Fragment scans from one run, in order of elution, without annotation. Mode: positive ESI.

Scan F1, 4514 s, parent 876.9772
"Ion m/z","Rel. Int. [%]"
"562.6303","21"
"563.6330","44"
"564.6371","11"
"590.6616","12"
"591.6650","29"
"618.6924","11"
"619.6956","32"
"857.9638","39"
"858.9667","17"
"876.9750","100"

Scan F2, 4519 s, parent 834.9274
"Ion m/z","Rel. Int. [%]"
"160.1960","10"
"184.0737","100"
"185.0772","11"
"286.3126","11"
"328.3591","13"
"338.3780","11"
"356.3894","28"
"560.6729","7"
"620.8954","7"
"662.7271","16"

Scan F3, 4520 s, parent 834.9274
"Ion m/z","Rel. Int. [%]"
"535.5875","27"
"537.6061","15"
"549.6076","21"
"563.5561","40"
"566.7119","11"
"638.8849","11"
"680.8031","88"
"744.9861","10"
"816.9953","44"
"817.9709","100"

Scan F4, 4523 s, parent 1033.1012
"Ion m/z","Rel. Int. [%]"
"731.8022","44"
"733.8159","25"
"759.7921","24"
"968.2141","45"
"980.2010","38"
"983.9391","44"
"998.1171","71"
"999.8561","100"
"1015.0957","85"
"1015.9951","65"

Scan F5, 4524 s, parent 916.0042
"Ion m/z","Rel. Int. [%]"
"469.4929","4"
"817.0790","4"
"817.9526","8"
"857.9737","5"
"860.1352","5"
"874.1179","4"
"880.0660","9"
"881.0305","46"
"897.9041","59"
"899.0723","100"

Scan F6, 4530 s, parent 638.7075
"Ion m/z","Rel. Int. [%]"
"358.4361","100"
"359.2232","1"
"582.4911","1"
"619.8245","18"
"620.7968","17"
"621.8818","2"

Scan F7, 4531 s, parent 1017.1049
"Ion m/z","Rel. Int. [%]"
"605.7495","6"
"660.8693","8"
"689.9460","7"
"715.8067","8"
"717.6844","21"
"964.0583","41"
"982.1395","56"
"999.1722","87"
"1000.1058","100"
"1017.1030","65"

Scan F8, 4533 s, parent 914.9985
"Ion m/z","Rel. Int. [%]"
"646.7776","6"
"788.8964","5"
"816.9241","25"
"830.9131","7"
"857.1282","5"
"873.1635","6"
"879.0840","8"
"880.1060","28"
"896.9958","54"
"898.0601","100"

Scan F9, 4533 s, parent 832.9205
"Ion m/z","Rel. Int. [%]"
"184.0736","15"
"268.2996","2"
"272.2951","6"
"296.3314","4"
"300.3263","17"
"324.3629","1"
"328.3576","6"
"356.3892","9"
"814.9130","5"
"832.9222","100"

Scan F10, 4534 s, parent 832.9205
"Ion m/z","Rel. Int. [%]"
"184.0412","12"
"272.2917","18"
"296.2800","8"
"300.3496","57"
"324.3880","7"
"328.4039","25"
"356.4120","37"
"786.9530","6"
"815.0744","100"
"816.0264","90"

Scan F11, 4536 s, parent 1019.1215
"Ion m/z","Rel. Int. [%]"
"605.5975","50"
"691.8196","17"
"717.7475","63"
"719.7843","55"
"745.8337","33"
"964.0803","14"
"983.2149","17"
"984.2871","17"
"1001.2401","100"
"1002.1490","17"

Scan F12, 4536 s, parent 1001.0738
"Ion m/z","Rel. Int. [%]"
"243.1731","71"
"386.9840","58"
"388.1847","52"
"454.3957","53"
"505.5078","66"
"564.5451","59"
"624.6631","61"
"625.8198","59"
"650.2520","55"
"927.0322","100"

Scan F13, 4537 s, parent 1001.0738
"Ion m/z","Rel. Int. [%]"
"538.6556","2"
"660.7388","1"
"908.1414","3"
"927.1100","8"
"945.0325","1"
"948.1512","13"
"966.1096","100"
"983.3268","14"
"984.2499","21"
"1001.0758","26"

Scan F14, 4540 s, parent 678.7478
"Ion m/z","Rel. Int. [%]"
"272.3016","100"
"300.3412","89"
"356.4037","16"
"506.7223","2"
"520.6833","2"
"524.7177","2"
"548.7028","5"
"590.8569","3"
"660.9592","10"
"661.8290","8"

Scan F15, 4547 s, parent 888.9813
"Ion m/z","Rel. Int. [%]"
"300.3190","4"
"356.4307","5"
"576.8303","7"
"589.6329","5"
"603.6299","4"
"607.8580","3"
"829.1660","3"
"854.1487","4"
"871.0377","37"
"872.0253","100"

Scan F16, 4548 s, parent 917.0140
"Ion m/z","Rel. Int. [%]"
"562.6460","7"
"605.5029","2"
"618.8790","4"
"789.0099","2"
"865.4178","2"
"882.2963","3"
"883.0087","6"
"899.0730","3"
"900.2040","27"
"901.0895","100"

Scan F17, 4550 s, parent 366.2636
"Ion m/z","Rel. Int. [%]"
"269.3018","12"
"306.3386","12"
"307.1860","14"
"309.0486","100"
"310.1192","9"
"320.2004","17"
"324.3919","9"
"340.2415","31"
"349.4068","52"
"366.2599","16"

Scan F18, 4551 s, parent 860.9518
"Ion m/z","Rel. Int. [%]"
"184.1058","2"
"563.6180","1"
"576.7466","1"
"580.4689","2"
"589.6809","1"
"604.7726","2"
"815.2141","1"
"842.1199","3"
"843.1997","20"
"844.0351","100"

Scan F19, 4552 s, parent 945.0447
"Ion m/z","Rel. Int. [%]"
"239.2535","2"
"300.3246","3"
"370.4183","3"
"676.8063","3"
"909.2761","3"
"910.2773","6"
"925.3241","3"
"926.3373","16"
"927.3501","35"
"928.1561","100"

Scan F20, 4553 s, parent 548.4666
"Ion m/z","Rel. Int. [%]"
"261.1622","18"
"265.0395","10"
"281.1029","25"
"306.3422","10"
"313.3724","12"
"417.7433","11"
"475.7532","15"
"490.4038","57"
"530.5948","100"
"531.4370","53"

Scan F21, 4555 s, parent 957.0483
"Ion m/z","Rel. Int. [%]"
"831.1110","5"
"859.1523","6"
"873.1749","4"
"899.2382","6"
"901.0933","4"
"915.2230","8"
"921.1439","6"
"922.1743","40"
"939.0834","66"
"940.1225","100"

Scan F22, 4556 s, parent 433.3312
"Ion m/z","Rel. Int. [%]"
"85.0906","49"
"127.1010","56"
"141.1127","70"
"148.9937","24"
"275.1756","100"
"289.1334","84"
"293.1681","27"
"307.2001","20"
"415.3360","8"
"416.2589","9"

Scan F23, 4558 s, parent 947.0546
"Ion m/z","Rel. Int. [%]"
"356.4377","8"
"372.4568","8"
"649.8038","4"
"675.7729","6"
"883.9769","4"
"912.2024","4"
"928.5505","8"
"929.3910","69"
"930.1081","100"
"947.0620","32"

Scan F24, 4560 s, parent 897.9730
"Ion m/z","Rel. Int. [%]"
"659.7343","11"
"687.8143","10"
"715.9100","9"
"729.9424","9"
"771.9769","12"
"813.9520","12"
"828.0333","13"
"841.9810","13"
"880.0624","100"
"881.0251","11"

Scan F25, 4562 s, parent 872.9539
"Ion m/z","Rel. Int. [%]"
"573.6683","4"
"575.4669","16"
"599.6516","14"
"687.8277","10"
"814.9781","6"
"829.0314","7"
"836.9128","6"
"838.0283","14"
"855.0061","59"
"856.0071","100"

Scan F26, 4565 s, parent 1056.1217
"Ion m/z","Rel. Int. [%]"
"803.7863","9"
"804.6593","17"
"805.5726","10"
"823.5611","13"
"999.4146","11"
"1004.1691","18"
"1021.0959","11"
"1022.2220","77"
"1039.2140","100"
"1040.2395","67"

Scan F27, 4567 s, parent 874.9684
"Ion m/z","Rel. Int. [%]"
"575.6856","8"
"577.6341","8"
"601.7068","9"
"603.6338","9"
"618.8886","6"
"689.7715","6"
"839.8763","5"
"856.4929","6"
"857.2416","48"
"858.0990","100"

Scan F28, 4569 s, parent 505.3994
"Ion m/z","Rel. Int. [%]"
"123.0935","12"
"197.1172","20"
"406.2669","12"
"428.4104","14"
"445.3482","21"
"459.8398","11"
"486.4800","15"
"487.5576","100"
"488.4790","37"
"497.4745","16"

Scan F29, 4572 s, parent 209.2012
"Ion m/z","Rel. Int. [%]"
"139.1825","9"
"149.1090","100"
"167.0925","61"
"167.8089","2"
"191.0808","74"
"192.1083","2"

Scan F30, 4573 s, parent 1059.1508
"Ion m/z","Rel. Int. [%]"
"816.0092","3"
"822.9323","6"
"996.3000","3"
"1003.2585","10"
"1006.2765","23"
"1023.6259","3"
"1024.3575","47"
"1025.1879","3"
"1041.2334","60"
"1042.2258","100"

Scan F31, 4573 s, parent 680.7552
"Ion m/z","Rel. Int. [%]"
"338.3794","2"
"339.3817","5"
"340.3848","2"
"356.3892","47"
"357.3922","100"
"358.3953","50"
"680.7626","2"

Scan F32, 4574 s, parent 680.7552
"Ion m/z","Rel. Int. [%]"
"357.4383","100"
"358.4068","53"

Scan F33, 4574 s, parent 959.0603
"Ion m/z","Rel. Int. [%]"
"95.0855","25"
"97.1009","32"
"109.1014","27"
"111.1166","26"
"123.1166","30"
"125.1341","14"
"234.8921","12"
"664.4241","13"
"941.0271","15"
"959.0555","100"

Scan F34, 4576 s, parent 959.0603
"Ion m/z","Rel. Int. [%]"
"225.2359","2"
"342.3682","3"
"631.6511","3"
"659.8576","5"
"899.0344","4"
"901.2138","4"
"923.4489","3"
"924.2021","15"
"941.1227","52"
"942.1252","100"

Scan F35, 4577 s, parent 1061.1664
"Ion m/z","Rel. Int. [%]"
"761.9061","4"
"787.9059","5"
"789.9013","3"
"1006.0151","10"
"1008.1498","3"
"1025.1962","9"
"1026.1523","12"
"1042.2671","5"
"1043.2463","100"
"1044.1099","12"

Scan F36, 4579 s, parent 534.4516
"Ion m/z","Rel. Int. [%]"
"276.3008","12"
"324.3499","15"
"412.4142","11"
"458.2971","25"
"474.3836","10"
"476.3744","13"
"506.5281","17"
"516.6783","100"
"517.5203","76"
"519.1309","14"

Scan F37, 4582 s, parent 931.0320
"Ion m/z","Rel. Int. [%]"
"618.7262","43"
"619.8304","22"
"646.7525","24"
"647.7536","11"
"913.0907","100"
"914.0849","92"

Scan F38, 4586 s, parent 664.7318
"Ion m/z","Rel. Int. [%]"
"608.5354","8"
"646.8673","100"
"647.8546","43"

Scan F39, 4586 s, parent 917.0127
"Ion m/z","Rel. Int. [%]"
"97.1008","15"
"111.1167","14"
"190.0793","9"
"191.1371","8"
"338.3816","8"
"660.8947","8"
"663.6609","8"
"749.6888","8"
"898.9954","18"
"917.0162","100"

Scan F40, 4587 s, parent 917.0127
"Ion m/z","Rel. Int. [%]"
"552.7377","2"
"576.8535","2"
"594.8273","2"
"617.6993","2"
"857.2134","2"
"881.0801","2"
"882.0825","6"
"898.5720","10"
"899.3787","46"
"900.1516","100"

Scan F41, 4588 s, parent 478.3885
"Ion m/z","Rel. Int. [%]"
"125.0825","6"
"168.1988","6"
"341.7928","6"
"348.2261","10"
"420.2445","13"
"433.4099","8"
"436.3522","9"
"442.2031","7"
"460.3198","100"
"461.4350","36"

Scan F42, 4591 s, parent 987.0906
"Ion m/z","Rel. Int. [%]"
"606.7654","5"
"618.7953","5"
"659.6545","11"
"687.7462","20"
"951.0358","5"
"952.2250","6"
"968.1878","5"
"969.1736","41"
"970.2252","95"
"987.0823","100"

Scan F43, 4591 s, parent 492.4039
"Ion m/z","Rel. Int. [%]"
"118.0374","43"
"132.9079","46"
"136.9436","42"
"140.8626","43"
"175.1129","100"
"183.0400","47"
"266.2500","44"
"357.7072","47"
"382.9468","47"
"409.4220","43"

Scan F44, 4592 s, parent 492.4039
"Ion m/z","Rel. Int. [%]"
"224.1053","20"
"349.3254","22"
"432.3876","30"
"434.3190","58"
"436.3696","17"
"447.5312","33"
"457.4610","32"
"472.9903","17"
"474.4457","100"
"475.4236","24"

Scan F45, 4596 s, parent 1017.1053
"Ion m/z","Rel. Int. [%]"
"219.1530","1"
"316.3604","1"
"687.9236","1"
"717.7365","1"
"954.1597","3"
"956.0278","2"
"964.2761","6"
"982.2505","4"
"999.1333","8"
"1000.1739","100"

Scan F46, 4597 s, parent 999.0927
"Ion m/z","Rel. Int. [%]"
"620.8387","8"
"901.1279","11"
"915.0775","9"
"939.0423","7"
"941.1304","17"
"943.1068","12"
"956.9960","10"
"964.1931","34"
"981.1505","100"
"982.2032","62"

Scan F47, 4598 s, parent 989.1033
"Ion m/z","Rel. Int. [%]"
"240.0988","5"
"603.6636","4"
"633.8005","6"
"661.7343","4"
"688.9584","5"
"689.7977","8"
"715.9233","6"
"953.8081","6"
"971.3494","37"
"972.2695","100"

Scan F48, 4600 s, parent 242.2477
"Ion m/z","Rel. Int. [%]"
"114.1042","8"
"169.1456","9"
"182.0309","100"
"183.0757","27"
"197.2156","4"
"200.0482","18"
"200.9819","7"
"202.2365","5"
"224.2291","19"
"225.2326","37"

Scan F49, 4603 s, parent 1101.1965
"Ion m/z","Rel. Int. [%]"
"687.8744","9"
"689.9095","12"
"717.8519","8"
"773.8895","7"
"801.9514","11"
"849.7089","8"
"1048.4252","38"
"1066.2125","79"
"1083.3597","45"
"1084.3112","100"

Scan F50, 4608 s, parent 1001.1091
"Ion m/z","Rel. Int. [%]"
"284.2809","10"
"726.6872","9"
"872.1779","11"
"903.2579","21"
"965.2380","15"
"966.3409","29"
"983.2242","84"
"984.2834","89"
"985.0615","13"
"1001.1080","100"

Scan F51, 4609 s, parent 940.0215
"Ion m/z","Rel. Int. [%]"
"673.7946","8"
"687.9608","8"
"786.0100","9"
"814.1035","10"
"842.0786","9"
"856.0495","12"
"870.0782","9"
"884.1339","14"
"922.0694","100"
"923.0561","10"

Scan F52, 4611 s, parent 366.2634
"Ion m/z","Rel. Int. [%]"
"184.1350","8"
"306.1681","21"
"306.9232","6"
"309.1503","100"
"322.2666","12"
"330.3554","14"
"331.4118","11"
"340.0814","30"
"349.2918","30"
"350.1868","11"

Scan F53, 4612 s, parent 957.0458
"Ion m/z","Rel. Int. [%]"
"393.4518","1"
"657.8481","1"
"685.6286","1"
"715.9648","1"
"921.0625","3"
"922.0615","23"
"938.1581","2"
"939.1786","25"
"940.0638","100"
"940.7116","3"

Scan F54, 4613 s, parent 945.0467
"Ion m/z","Rel. Int. [%]"
"211.2389","1"
"225.1653","2"
"239.3021","1"
"646.9070","1"
"899.0567","1"
"910.2126","2"
"926.2488","4"
"927.2932","30"
"928.1521","100"

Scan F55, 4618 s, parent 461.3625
"Ion m/z","Rel. Int. [%]"
"85.1115","41"
"99.0890","51"
"113.0175","8"
"141.1197","87"
"148.9863","12"
"155.1487","57"
"289.1007","100"
"303.1621","67"
"307.1601","50"
"321.2685","45"

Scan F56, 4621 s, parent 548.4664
"Ion m/z","Rel. Int. [%]"
"179.1305","11"
"194.1982","27"
"264.2618","39"
"488.5907","12"
"490.2613","67"
"491.4270","14"
"530.5532","100"
"531.5141","91"
"538.8604","15"
"539.9811","17"

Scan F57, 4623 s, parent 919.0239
"Ion m/z","Rel. Int. [%]"
"605.6819","5"
"610.7134","3"
"633.8961","3"
"664.7598","3"
"859.2900","3"
"873.1547","5"
"889.2229","3"
"899.9818","9"
"900.9717","20"
"902.0291","100"

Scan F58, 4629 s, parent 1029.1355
"Ion m/z","Rel. Int. [%]"
"942.0047","7"
"955.1037","6"
"970.1440","6"
"993.0617","6"
"994.1296","15"
"998.4782","16"
"1001.0869","8"
"1010.2964","7"
"1011.1289","43"
"1012.2007","100"

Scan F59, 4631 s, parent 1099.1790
"Ion m/z","Rel. Int. [%]"
"594.7926","2"
"605.6024","2"
"1025.3979","2"
"1046.3646","4"
"1053.3120","1"
"1063.7502","4"
"1064.4121","14"
"1080.7626","4"
"1081.5195","10"
"1082.3073","100"

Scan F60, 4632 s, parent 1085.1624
"Ion m/z","Rel. Int. [%]"
"832.6924","2"
"1011.3510","4"
"1026.3591","2"
"1032.2773","20"
"1039.2229","1"
"1049.6157","9"
"1050.2545","100"
"1066.5945","4"
"1067.3694","16"
"1068.2449","39"

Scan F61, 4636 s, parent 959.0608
"Ion m/z","Rel. Int. [%]"
"646.8510","47"
"647.8562","23"
"940.5970","3"
"941.2644","74"
"942.2069","100"

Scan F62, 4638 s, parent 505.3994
"Ion m/z","Rel. Int. [%]"
"151.1582","13"
"269.0949","18"
"273.8153","11"
"305.1781","11"
"473.5043","13"
"477.4966","15"
"478.6880","12"
"487.4867","100"
"488.4653","23"
"497.2929","32"

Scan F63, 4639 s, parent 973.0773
"Ion m/z","Rel. Int. [%]"
"300.3186","22"
"648.7722","11"
"650.8859","17"
"754.7776","12"
"824.7473","11"
"892.4426","10"
"917.1958","13"
"941.1949","16"
"955.1331","88"
"956.2439","100"

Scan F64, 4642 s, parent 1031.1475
"Ion m/z","Rel. Int. [%]"
"534.7107","14"
"591.5292","8"
"901.0615","9"
"960.9940","9"
"970.8032","11"
"976.3120","7"
"995.3849","11"
"1012.4670","11"
"1013.4672","52"
"1014.2509","100"

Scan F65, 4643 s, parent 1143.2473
"Ion m/z","Rel. Int. [%]"
"490.1853","13"
"686.6444","18"
"789.1351","12"
"891.6428","31"
"1087.4255","14"
"1088.2848","23"
"1107.3691","12"
"1108.3475","26"
"1125.4636","100"
"1126.3468","37"

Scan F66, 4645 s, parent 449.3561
"Ion m/z","Rel. Int. [%]"
"85.0861","41"
"99.0127","29"
"141.1002","100"
"142.1269","67"
"289.0964","37"
"290.0961","79"
"291.1679","96"
"308.1648","38"
"309.1653","46"
"431.3444","13"

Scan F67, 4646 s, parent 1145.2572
"Ion m/z","Rel. Int. [%]"
"847.1733","12"
"848.9969","13"
"892.7600","22"
"893.7220","8"
"1003.9556","14"
"1090.2959","27"
"1096.7915","11"
"1110.5425","14"
"1127.4852","100"
"1128.4596","35"

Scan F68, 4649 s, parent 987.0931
"Ion m/z","Rel. Int. [%]"
"267.2256","2"
"547.4222","2"
"631.7139","3"
"651.7189","3"
"687.7222","5"
"715.8876","5"
"951.5016","2"
"952.5109","2"
"968.9610","36"
"970.1650","100"

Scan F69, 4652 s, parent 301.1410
"Ion m/z","Rel. Int. [%]"
"240.2326","3"
"245.0777","1"
"282.3158","1"
"283.3214","1"
"301.1414","100"

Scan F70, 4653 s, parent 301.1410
"Ion m/z","Rel. Int. [%]"
"127.1638","5"
"157.1434","4"
"187.0436","12"
"189.0960","4"
"240.2783","100"
"241.1639","6"
"242.2754","6"
"245.2618","8"
"259.0471","18"
"273.2083","15"

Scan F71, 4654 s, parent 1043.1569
"Ion m/z","Rel. Int. [%]"
"687.8426","6"
"715.8350","7"
"846.9406","5"
"938.1589","9"
"983.0372","6"
"987.0591","7"
"1008.2230","39"
"1009.1012","7"
"1025.1727","50"
"1026.2476","100"

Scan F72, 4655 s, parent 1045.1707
"Ion m/z","Rel. Int. [%]"
"688.8832","17"
"792.2938","12"
"851.6810","16"
"1001.4305","15"
"1003.0791","12"
"1009.0041","13"
"1010.2351","34"
"1013.1638","20"
"1027.0881","100"
"1028.2090","100"

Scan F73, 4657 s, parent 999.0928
"Ion m/z","Rel. Int. [%]"
"97.1008","4"
"109.1009","7"
"111.1167","5"
"160.1592","4"
"350.3853","4"
"366.2708","4"
"472.6924","4"
"561.5826","4"
"696.2809","4"
"999.0913","100"

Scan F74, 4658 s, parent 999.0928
"Ion m/z","Rel. Int. [%]"
"631.1827","6"
"717.0252","4"
"725.9253","4"
"743.9858","4"
"783.8864","5"
"879.2252","9"
"963.0399","11"
"964.2940","28"
"981.1683","48"
"982.1426","100"

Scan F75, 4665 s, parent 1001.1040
"Ion m/z","Rel. Int. [%]"
"576.7876","6"
"689.8461","3"
"748.8047","7"
"948.2454","5"
"966.2228","8"
"967.1286","4"
"982.5489","4"
"983.3162","48"
"984.1906","100"
"985.0762","4"

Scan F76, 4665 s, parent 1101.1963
"Ion m/z","Rel. Int. [%]"
"130.8905","42"
"168.8495","43"
"201.1278","100"
"245.9134","42"
"575.4111","47"
"596.3223","45"
"600.3784","47"
"757.2785","45"
"1017.5472","47"
"1082.5911","50"

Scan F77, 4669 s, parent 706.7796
"Ion m/z","Rel. Int. [%]"
"268.3383","4"
"282.3308","40"
"538.6880","8"
"548.7034","14"
"576.7559","100"
"577.7550","17"
"578.7562","22"
"594.7405","23"
"618.8153","4"
"662.8518","4"

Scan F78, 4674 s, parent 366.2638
"Ion m/z","Rel. Int. [%]"
"165.1720","5"
"197.1809","10"
"296.2613","13"
"298.1604","5"
"307.1483","8"
"309.0551","100"
"321.3574","10"
"338.2914","5"
"340.1870","46"
"348.3015","48"

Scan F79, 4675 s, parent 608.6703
"Ion m/z","Rel. Int. [%]"
"296.3871","25"
"352.4413","32"
"353.4437","7"
"590.7921","100"
"591.7865","53"

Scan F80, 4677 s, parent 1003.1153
"Ion m/z","Rel. Int. [%]"
"496.9156","9"
"596.9398","10"
"605.4546","22"
"649.5222","10"
"667.7803","10"
"703.9240","20"
"748.2648","9"
"916.3399","8"
"985.4286","100"
"986.0939","72"

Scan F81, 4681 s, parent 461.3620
"Ion m/z","Rel. Int. [%]"
"83.0476","5"
"85.0877","41"
"99.0990","45"
"141.0922","80"
"149.0305","11"
"155.1566","53"
"289.1149","100"
"303.1283","90"
"307.1485","38"
"321.2122","33"

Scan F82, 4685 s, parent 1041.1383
"Ion m/z","Rel. Int. [%]"
"691.0327","6"
"730.8386","7"
"828.1098","4"
"943.1804","10"
"981.0211","5"
"1005.4891","6"
"1006.2048","16"
"1023.2357","55"
"1024.2211","100"
"1024.8282","6"

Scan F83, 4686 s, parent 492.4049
"Ion m/z","Rel. Int. [%]"
"416.6548","22"
"432.2319","24"
"434.3586","67"
"436.3464","30"
"447.3089","78"
"457.7823","26"
"469.2749","23"
"474.5665","100"
"475.4316","66"
"483.2872","24"

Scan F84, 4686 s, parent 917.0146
"Ion m/z","Rel. Int. [%]"
"282.3156","1"
"296.3315","3"
"300.3263","12"
"328.3581","1"
"338.3788","3"
"352.3944","6"
"356.3891","25"
"899.0050","5"
"917.0146","100"

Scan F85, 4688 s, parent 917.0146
"Ion m/z","Rel. Int. [%]"
"300.3008","36"
"301.2658","5"
"328.4052","4"
"352.3915","15"
"353.3936","3"
"356.4028","100"
"357.4220","16"
"899.0899","79"
"900.1064","62"

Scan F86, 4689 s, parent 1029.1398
"Ion m/z","Rel. Int. [%]"
"239.2146","2"
"356.3913","3"
"364.9512","2"
"774.5075","2"
"994.3810","3"
"999.1708","3"
"1009.4759","4"
"1010.4495","15"
"1011.5254","49"
"1012.2295","100"

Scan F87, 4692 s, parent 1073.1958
"Ion m/z","Rel. Int. [%]"
"267.1643","4"
"371.4243","4"
"834.4220","5"
"882.1915","4"
"952.2988","4"
"962.2502","4"
"1053.2778","4"
"1055.2229","45"
"1056.2021","100"
"1070.8634","4"

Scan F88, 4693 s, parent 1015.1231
"Ion m/z","Rel. Int. [%]"
"687.8852","18"
"688.8501","10"
"847.1024","14"
"873.7971","12"
"969.3721","21"
"970.7775","10"
"977.0928","14"
"980.2482","33"
"997.2649","49"
"998.1662","100"

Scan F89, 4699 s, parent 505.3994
"Ion m/z","Rel. Int. [%]"
"356.4262","12"
"431.4594","12"
"445.3901","20"
"447.3820","26"
"463.3685","13"
"476.3242","21"
"487.5110","100"
"488.4946","35"
"496.1942","24"
"496.9334","27"

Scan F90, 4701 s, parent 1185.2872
"Ion m/z","Rel. Int. [%]"
"697.8865","15"
"862.0511","19"
"904.8277","19"
"916.1213","15"
"1109.5499","19"
"1125.2029","28"
"1126.2247","16"
"1150.4479","42"
"1167.4484","60"
"1168.4180","100"

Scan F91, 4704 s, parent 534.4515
"Ion m/z","Rel. Int. [%]"
"214.9215","14"
"237.2436","12"
"296.3443","20"
"337.3414","18"
"462.0544","14"
"476.4043","17"
"487.5963","13"
"516.0730","22"
"517.1041","100"
"518.4974","11"

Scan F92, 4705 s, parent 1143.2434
"Ion m/z","Rel. Int. [%]"
"596.8157","2"
"891.7225","3"
"1078.2819","2"
"1080.3734","2"
"1083.3096","2"
"1087.5452","2"
"1125.4193","9"
"1126.3730","100"
"1127.0134","3"
"1134.0039","3"

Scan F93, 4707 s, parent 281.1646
"Ion m/z","Rel. Int. [%]"
"98.1043","10"
"137.1099","13"
"149.0235","89"
"150.0271","100"
"151.0288","75"
"241.9868","13"
"246.7556","12"
"255.9828","11"
"264.2382","19"
"269.2211","11"

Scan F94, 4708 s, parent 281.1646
"Ion m/z","Rel. Int. [%]"
"149.0758","9"
"150.0764","22"
"151.0714","20"
"182.1601","4"
"205.1565","23"
"206.1281","49"
"207.1069","100"
"221.1940","4"
"263.3127","26"
"264.3336","5"

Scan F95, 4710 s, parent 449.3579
"Ion m/z","Rel. Int. [%]"
"85.0891","38"
"141.1344","100"
"142.1307","91"
"143.1139","16"
"289.1949","33"
"290.1783","99"
"291.1742","100"
"308.2762","37"
"309.1972","47"
"431.3400","22"

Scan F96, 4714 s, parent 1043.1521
"Ion m/z","Rel. Int. [%]"
"197.2157","5"
"668.3643","6"
"715.8738","5"
"791.7094","6"
"924.4360","5"
"990.7833","5"
"1000.8819","5"
"1025.2371","28"
"1026.2590","100"
"1034.6940","5"

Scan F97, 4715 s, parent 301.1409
"Ion m/z","Rel. Int. [%]"
"143.9265","1"
"184.8589","1"
"198.8747","1"
"240.2325","5"
"245.0786","2"
"282.3154","2"
"283.3188","1"
"301.1415","100"

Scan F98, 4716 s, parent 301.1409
"Ion m/z","Rel. Int. [%]"
"100.1219","28"
"123.0687","32"
"153.1802","34"
"203.2115","25"
"240.9848","92"
"259.1592","40"
"263.0121","29"
"265.2325","78"
"271.3113","71"
"284.0896","100"

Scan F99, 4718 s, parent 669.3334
"Ion m/z","Rel. Int. [%]"
"295.2770","100"
"311.3352","10"
"340.1243","52"
"538.7881","8"
"550.8167","13"
"552.7250","18"
"609.8503","10"
"650.8569","19"
"651.8746","50"
"652.5096","98"

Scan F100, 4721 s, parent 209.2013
"Ion m/z","Rel. Int. [%]"
"139.1443","7"
"149.0298","100"
"153.1906","1"
"167.0600","43"
"182.2359","7"
"191.0084","79"

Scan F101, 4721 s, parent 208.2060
"Ion m/z","Rel. Int. [%]"
"207.1954","1"
"208.1369","1"
"208.1698","24"
"208.2062","100"
"208.2463","1"

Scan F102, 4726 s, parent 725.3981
"Ion m/z","Rel. Int. [%]"
"340.1129","18"
"364.3217","43"
"365.3242","53"
"580.7923","21"
"608.7849","100"
"665.7791","17"
"666.9500","18"
"706.8576","47"
"707.8370","62"
"708.6287","42"

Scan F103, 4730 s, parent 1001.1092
"Ion m/z","Rel. Int. [%]"
"664.9228","5"
"679.1090","5"
"701.2841","4"
"732.0939","4"
"880.7354","6"
"931.2183","9"
"955.0425","6"
"982.6068","8"
"983.2446","46"
"984.1776","100"

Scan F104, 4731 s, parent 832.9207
"Ion m/z","Rel. Int. [%]"
"125.0001","2"
"184.0737","100"
"185.0778","3"
"282.3142","2"
"300.3264","67"
"328.3570","3"
"338.3787","41"
"702.7858","2"
"744.8313","4"
"832.9240","19"

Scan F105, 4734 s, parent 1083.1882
"Ion m/z","Rel. Int. [%]"
"849.7866","6"
"884.1786","5"
"985.1527","8"
"1041.4397","4"
"1047.4786","9"
"1048.3617","22"
"1053.2211","5"
"1065.3694","51"
"1066.3146","100"
"1067.2040","7"

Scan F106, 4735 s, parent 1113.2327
"Ion m/z","Rel. Int. [%]"
"356.4075","15"
"574.6474","9"
"604.7158","11"
"691.2449","14"
"1053.1661","8"
"1067.3104","9"
"1078.1782","29"
"1094.5023","14"
"1095.7533","98"
"1096.4847","100"

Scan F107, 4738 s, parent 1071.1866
"Ion m/z","Rel. Int. [%]"
"785.0326","3"
"816.1290","3"
"929.9882","3"
"950.1666","4"
"978.2106","5"
"992.3145","3"
"1034.9702","2"
"1052.8273","23"
"1053.6656","47"
"1054.3010","100"

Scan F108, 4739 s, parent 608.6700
"Ion m/z","Rel. Int. [%]"
"352.4256","29"
"353.4109","7"
"552.4625","4"
"590.7482","100"
"591.7683","53"

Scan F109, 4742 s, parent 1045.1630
"Ion m/z","Rel. Int. [%]"
"338.3146","24"
"356.4407","17"
"646.2759","19"
"672.7629","20"
"788.6628","20"
"855.6663","14"
"926.0043","21"
"993.2504","14"
"1027.2373","100"
"1028.1625","81"

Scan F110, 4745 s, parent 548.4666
"Ion m/z","Rel. Int. [%]"
"179.1595","22"
"306.2622","25"
"348.3127","18"
"409.1863","30"
"437.1555","17"
"475.4944","27"
"490.3648","68"
"530.6972","100"
"531.4611","92"
"532.3356","18"

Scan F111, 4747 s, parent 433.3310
"Ion m/z","Rel. Int. [%]"
"85.0991","52"
"99.1033","20"
"127.0939","76"
"141.1113","83"
"149.0281","25"
"275.0788","100"
"289.0742","100"
"293.2404","29"
"307.2468","27"
"415.2763","9"

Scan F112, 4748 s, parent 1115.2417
"Ion m/z","Rel. Int. [%]"
"253.9608","8"
"356.3870","6"
"372.4561","9"
"624.7214","7"
"863.8052","17"
"914.6814","7"
"1052.5701","8"
"1055.2439","8"
"1097.2627","46"
"1098.3671","100"

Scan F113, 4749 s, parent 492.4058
"Ion m/z","Rel. Int. [%]"
"292.3384","16"
"378.7041","20"
"432.3511","53"
"434.3703","44"
"435.4792","20"
"436.4218","21"
"447.2539","80"
"458.8936","31"
"474.7091","100"
"475.5017","66"

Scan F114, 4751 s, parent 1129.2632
"Ion m/z","Rel. Int. [%]"
"630.5122","11"
"682.0093","18"
"761.6790","12"
"851.9324","10"
"1073.1958","14"
"1083.7626","13"
"1092.9291","10"
"1094.3224","31"
"1111.3420","69"
"1112.3319","100"

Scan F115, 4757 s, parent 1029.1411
"Ion m/z","Rel. Int. [%]"
"225.2784","2"
"452.3593","2"
"664.7479","4"
"829.8361","2"
"845.4769","3"
"853.1691","2"
"1003.4936","3"
"1012.1023","25"
"1013.2587","100"
"1029.1528","6"

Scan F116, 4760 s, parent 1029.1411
"Ion m/z","Rel. Int. [%]"
"568.2172","2"
"600.6452","2"
"690.8627","1"
"748.9962","2"
"811.5928","2"
"994.3786","3"
"999.0299","4"
"1000.4465","2"
"1011.1218","11"
"1012.1911","100"

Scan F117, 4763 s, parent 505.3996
"Ion m/z","Rel. Int. [%]"
"174.1743","33"
"376.0549","15"
"407.3968","17"
"446.2079","25"
"447.3786","43"
"469.4890","23"
"473.4129","19"
"487.5712","100"
"488.3972","65"
"496.9894","87"

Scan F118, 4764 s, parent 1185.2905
"Ion m/z","Rel. Int. [%]"
"754.8950","1"
"776.6897","1"
"901.0975","1"
"1109.6974","1"
"1125.0255","1"
"1132.4078","2"
"1140.1294","1"
"1150.5675","3"
"1167.3533","8"
"1168.3231","100"

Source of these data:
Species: Homo sapiens
Mass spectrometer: LTQ Orbitrap Velos
Preparation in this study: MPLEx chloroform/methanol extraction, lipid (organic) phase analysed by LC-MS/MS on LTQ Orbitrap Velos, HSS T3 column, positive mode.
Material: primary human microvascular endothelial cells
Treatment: mock infection
Extract: MPLEx chloroform phase (lipids)
Method: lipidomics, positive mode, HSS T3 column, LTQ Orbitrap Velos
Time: 0 h
Dataset: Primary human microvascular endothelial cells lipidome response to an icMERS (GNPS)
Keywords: omics, lipidomics, MERS-CoV
